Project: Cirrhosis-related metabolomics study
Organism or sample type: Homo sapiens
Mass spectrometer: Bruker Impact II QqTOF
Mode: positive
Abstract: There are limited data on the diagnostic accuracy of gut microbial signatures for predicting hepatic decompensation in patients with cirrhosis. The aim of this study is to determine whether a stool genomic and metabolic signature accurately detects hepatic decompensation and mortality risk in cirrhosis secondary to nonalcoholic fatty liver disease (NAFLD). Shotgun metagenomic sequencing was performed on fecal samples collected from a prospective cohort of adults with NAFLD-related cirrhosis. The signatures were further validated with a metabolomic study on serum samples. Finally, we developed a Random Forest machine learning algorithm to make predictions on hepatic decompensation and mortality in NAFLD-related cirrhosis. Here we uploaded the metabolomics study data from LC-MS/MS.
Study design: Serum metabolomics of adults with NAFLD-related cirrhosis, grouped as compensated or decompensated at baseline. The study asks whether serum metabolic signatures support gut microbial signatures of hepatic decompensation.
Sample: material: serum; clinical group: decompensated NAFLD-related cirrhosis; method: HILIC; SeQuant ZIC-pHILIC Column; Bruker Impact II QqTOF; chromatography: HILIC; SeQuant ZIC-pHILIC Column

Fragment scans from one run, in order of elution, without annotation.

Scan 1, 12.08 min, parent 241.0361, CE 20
strong [> 50 %]: m/z 74.023,120.011,151.983
medium [10–50 %]: m/z 74.006,122.027
weak [≤ 10 %]: m/z 92.016,105.001,153.978,153.998,195.025

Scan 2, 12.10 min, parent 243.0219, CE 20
strong [> 50 %]: m/z 74.023,120.011,151.983
medium [10–50 %]: m/z 74.006,122.027,241.031
weak [≤ 10 %]: m/z 153.980

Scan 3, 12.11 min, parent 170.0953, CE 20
strong [> 50 %]: m/z 124.087
medium [10–50 %]: m/z 83.061,95.060,96.068,97.076,109.077,170.092
weak [≤ 10 %]: m/z 68.050,81.046,125.070,125.089

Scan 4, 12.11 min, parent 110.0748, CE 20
strong [> 50 %]: m/z 82.053,83.060,110.071

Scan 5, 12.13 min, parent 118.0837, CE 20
strong [> 50 %]: m/z 118.086

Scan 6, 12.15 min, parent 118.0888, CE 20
strong [> 50 %]: m/z 118.086

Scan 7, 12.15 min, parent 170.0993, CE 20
strong [> 50 %]: m/z 96.068,124.087
medium [10–50 %]: m/z 83.060,95.060,97.075,109.076
weak [≤ 10 %]: m/z 68.049,81.044,125.070,125.089,126.102

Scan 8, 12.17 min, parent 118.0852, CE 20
strong [> 50 %]: m/z 118.086

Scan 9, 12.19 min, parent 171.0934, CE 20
strong [> 50 %]: m/z 96.068,124.087
medium [10–50 %]: m/z 83.060,95.060,97.076,109.076,126.103
weak [≤ 10 %]: m/z 68.049,81.045,125.070,125.090

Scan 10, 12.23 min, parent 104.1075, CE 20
strong [> 50 %]: m/z 104.106

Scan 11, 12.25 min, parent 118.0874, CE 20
strong [> 50 %]: m/z 118.086

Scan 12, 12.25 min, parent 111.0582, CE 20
strong [> 50 %]: m/z 82.053,83.060,111.055

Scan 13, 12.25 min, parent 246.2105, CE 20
strong [> 50 %]: m/z 88.075,228.194

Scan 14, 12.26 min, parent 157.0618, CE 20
strong [> 50 %]: m/z 110.071
medium [10–50 %]: m/z 83.060,93.045
weak [≤ 10 %]: m/z 68.049,81.045,82.052,95.060,98.975,111.055,111.075

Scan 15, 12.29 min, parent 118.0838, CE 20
strong [> 50 %]: m/z 118.086

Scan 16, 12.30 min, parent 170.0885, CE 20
strong [> 50 %]: m/z 96.068,124.087
medium [10–50 %]: m/z 83.060,95.061,97.075,109.076,170.092
weak [≤ 10 %]: m/z 68.050,81.045,125.071,125.090,126.103

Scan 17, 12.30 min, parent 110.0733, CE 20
strong [> 50 %]: m/z 82.053,83.060,110.071

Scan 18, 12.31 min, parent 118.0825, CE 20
strong [> 50 %]: m/z 118.086

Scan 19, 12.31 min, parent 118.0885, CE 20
strong [> 50 %]: m/z 118.086

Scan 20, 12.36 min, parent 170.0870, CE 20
strong [> 50 %]: m/z 96.068,124.086
medium [10–50 %]: m/z 83.060,95.060,97.075,109.076,125.070,126.103
weak [≤ 10 %]: m/z 81.045,125.091

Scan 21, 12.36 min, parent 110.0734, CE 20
strong [> 50 %]: m/z 82.052,83.060,110.071

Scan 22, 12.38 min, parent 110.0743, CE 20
strong [> 50 %]: m/z 82.052
medium [10–50 %]: m/z 81.045

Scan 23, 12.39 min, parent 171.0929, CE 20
strong [> 50 %]: m/z 96.068,124.086
medium [10–50 %]: m/z 83.060,95.060,97.075,109.076,126.101
weak [≤ 10 %]: m/z 125.070,125.089

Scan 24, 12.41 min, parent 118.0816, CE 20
strong [> 50 %]: m/z 118.086

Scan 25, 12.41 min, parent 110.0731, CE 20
strong [> 50 %]: m/z 82.052,83.059,110.071

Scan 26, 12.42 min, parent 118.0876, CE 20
strong [> 50 %]: m/z 118.086

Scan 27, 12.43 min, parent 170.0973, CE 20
strong [> 50 %]: m/z 96.068,124.086
medium [10–50 %]: m/z 81.044,83.061,95.060,97.075,109.076,125.071,126.102
weak [≤ 10 %]: m/z 125.089

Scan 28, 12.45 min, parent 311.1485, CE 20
strong [> 50 %]: m/z 156.076
medium [10–50 %]: m/z 110.071

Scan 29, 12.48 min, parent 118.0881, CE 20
strong [> 50 %]: m/z 118.087

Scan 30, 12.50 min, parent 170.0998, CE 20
strong [> 50 %]: m/z 96.068,124.086
medium [10–50 %]: m/z 83.060,95.060,97.076,109.076,126.102
weak [≤ 10 %]: m/z 125.089

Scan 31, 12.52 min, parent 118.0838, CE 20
strong [> 50 %]: m/z 118.086

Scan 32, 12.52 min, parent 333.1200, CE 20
strong [> 50 %]: m/z 178.058

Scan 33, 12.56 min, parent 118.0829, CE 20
strong [> 50 %]: m/z 118.086

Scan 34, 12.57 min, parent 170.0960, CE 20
strong [> 50 %]: m/z 96.068,124.087,170.092
medium [10–50 %]: m/z 68.050,83.060,95.060,97.075,109.076,126.102
weak [≤ 10 %]: m/z 125.070

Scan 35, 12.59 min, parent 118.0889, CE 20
strong [> 50 %]: m/z 118.086

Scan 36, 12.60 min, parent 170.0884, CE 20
strong [> 50 %]: m/z 96.068,124.087
medium [10–50 %]: m/z 83.060,95.061,97.076,109.077,126.102,170.091
weak [≤ 10 %]: m/z 68.049,81.045

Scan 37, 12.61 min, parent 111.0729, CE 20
strong [> 50 %]: m/z 82.052

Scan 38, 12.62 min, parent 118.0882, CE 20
strong [> 50 %]: m/z 118.086

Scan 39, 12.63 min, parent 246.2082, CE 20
strong [> 50 %]: m/z 246.206

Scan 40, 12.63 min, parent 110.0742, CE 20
strong [> 50 %]: m/z 81.044,82.052,83.060,110.072

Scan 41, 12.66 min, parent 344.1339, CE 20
strong [> 50 %]: m/z 326.123

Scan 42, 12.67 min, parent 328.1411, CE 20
strong [> 50 %]: m/z 310.129

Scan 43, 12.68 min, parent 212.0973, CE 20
strong [> 50 %]: m/z 212.095

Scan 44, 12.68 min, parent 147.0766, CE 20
strong [> 50 %]: m/z 84.044

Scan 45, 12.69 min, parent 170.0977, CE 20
strong [> 50 %]: m/z 96.068,124.087
medium [10–50 %]: m/z 95.061,97.075,109.076,126.102

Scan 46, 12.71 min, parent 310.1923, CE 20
strong [> 50 %]: m/z 295.168
medium [10–50 %]: m/z 296.171
weak [≤ 10 %]: m/z 223.111

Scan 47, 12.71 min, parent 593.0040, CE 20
strong [> 50 %]: m/z 133.027,248.021,363.016
medium [10–50 %]: m/z 230.996

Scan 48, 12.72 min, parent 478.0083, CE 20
strong [> 50 %]: m/z 133.028
medium [10–50 %]: m/z 248.019

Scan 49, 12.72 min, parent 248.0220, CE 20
strong [> 50 %]: m/z 133.027,246.205
medium [10–50 %]: m/z 70.065,116.001

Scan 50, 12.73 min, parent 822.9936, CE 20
strong [> 50 %]: m/z 363.017,478.005,593.005
medium [10–50 %]: m/z 248.022

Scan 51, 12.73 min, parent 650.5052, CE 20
strong [> 50 %]: m/z 133.026,248.021
medium [10–50 %]: m/z 363.016,478.010

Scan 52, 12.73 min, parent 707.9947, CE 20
strong [> 50 %]: m/z 248.019,363.015,478.008
medium [10–50 %]: m/z 133.027,593.006

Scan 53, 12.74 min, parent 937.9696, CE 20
strong [> 50 %]: m/z 593.003,707.999
medium [10–50 %]: m/z 478.007,575.973,594.998,709.987

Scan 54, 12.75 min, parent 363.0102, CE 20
strong [> 50 %]: m/z 133.027

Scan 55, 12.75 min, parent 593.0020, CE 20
strong [> 50 %]: m/z 133.027,248.021,363.016
medium [10–50 %]: m/z 230.996,250.015,365.010,478.010

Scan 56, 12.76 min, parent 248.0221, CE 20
strong [> 50 %]: m/z 133.027
medium [10–50 %]: m/z 88.075,116.001,246.205
weak [≤ 10 %]: m/z 228.194

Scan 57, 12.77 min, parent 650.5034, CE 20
strong [> 50 %]: m/z 133.028,248.022
medium [10–50 %]: m/z 363.014,478.008

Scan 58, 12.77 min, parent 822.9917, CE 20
strong [> 50 %]: m/z 248.021,363.020,478.010,593.006,650.500
medium [10–50 %]: m/z 133.028

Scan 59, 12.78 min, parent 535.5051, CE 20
strong [> 50 %]: m/z 133.027,248.022,363.015

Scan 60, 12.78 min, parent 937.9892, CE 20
strong [> 50 %]: m/z 593.004,707.999
medium [10–50 %]: m/z 478.010,594.007,594.999,709.994
